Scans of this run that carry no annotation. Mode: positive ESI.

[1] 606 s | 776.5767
184.0717 100.0;
385.2732 10.8

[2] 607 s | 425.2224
135.0800 7.7;
137.0954 12.0;
149.0957 20.9;
163.1103 17.5;
165.0892 100.0;
177.0895 21.4;
177.1247 7.2;
191.1059 13.3;
205.1209 20.2;
219.1386 9.2

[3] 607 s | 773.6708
184.0716 100.0;
185.0739 8.9;
341.3027 11.7;
342.3069 11.6;
385.2710 61.9;
386.2741 15.5;
392.2903 16.1;
628.5353 33.2;
629.5421 27.6;
770.5664 8.9

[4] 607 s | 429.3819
135.0784 6.3;
137.0951 8.1;
149.0941 15.0;
163.1100 15.6;
165.0894 100.0;
166.0927 11.6;
177.0899 21.4;
191.1052 16.0;
205.1203 13.5;
219.1360 8.3

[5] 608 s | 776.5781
184.0719 100.0;
385.2729 12.8

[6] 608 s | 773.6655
184.0718 100.0;
185.0734 5.9;
385.2732 70.0;
386.2761 16.7;
392.2917 19.6;
627.5372 6.1;
628.5391 21.7;
629.5382 18.0;
630.5446 5.6;
635.5331 5.0

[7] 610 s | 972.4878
184.0687 7.3;
621.4780 9.3;
745.4810 10.3;
746.4764 18.5;
804.5496 100.0;
805.5593 44.1;
806.5554 14.4;
807.5656 4.6;
808.5912 4.2

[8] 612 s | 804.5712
146.9804 8.5;
184.0716 100.0;
621.4856 22.3;
622.4866 6.3;
745.4785 20.2;
746.4887 9.9

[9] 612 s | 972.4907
86.0941 4.7;
621.4912 7.6;
622.4978 5.7;
701.4227 4.1;
745.4839 15.2;
804.5537 100.0;
805.5569 46.0;
806.5637 15.5;
810.5956 7.7;
830.5797 6.6

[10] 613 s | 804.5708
146.9801 6.2;
184.0718 100.0;
185.0750 6.0;
621.4855 19.6;
622.4895 9.8;
745.4792 18.6;
746.4821 8.6

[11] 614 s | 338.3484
69.0687 60.1;
83.0842 100.0;
93.0688 59.7;
95.0840 62.9;
97.0635 47.6;
97.1003 50.6;
107.0840 52.2;
109.1009 51.0;
121.0996 46.3;
135.1151 56.0

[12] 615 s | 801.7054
86.0947 6.2;
146.9806 22.2;
184.0718 100.0;
185.0775 4.9;
599.5092 8.3;
621.4835 75.3;
622.4907 31.7;
745.4807 65.7;
746.4778 23.5;
798.5454 5.2

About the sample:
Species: Homo sapiens
Mass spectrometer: maXis
Clinical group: inflammatory bowel disease
Material: blood serum
Study: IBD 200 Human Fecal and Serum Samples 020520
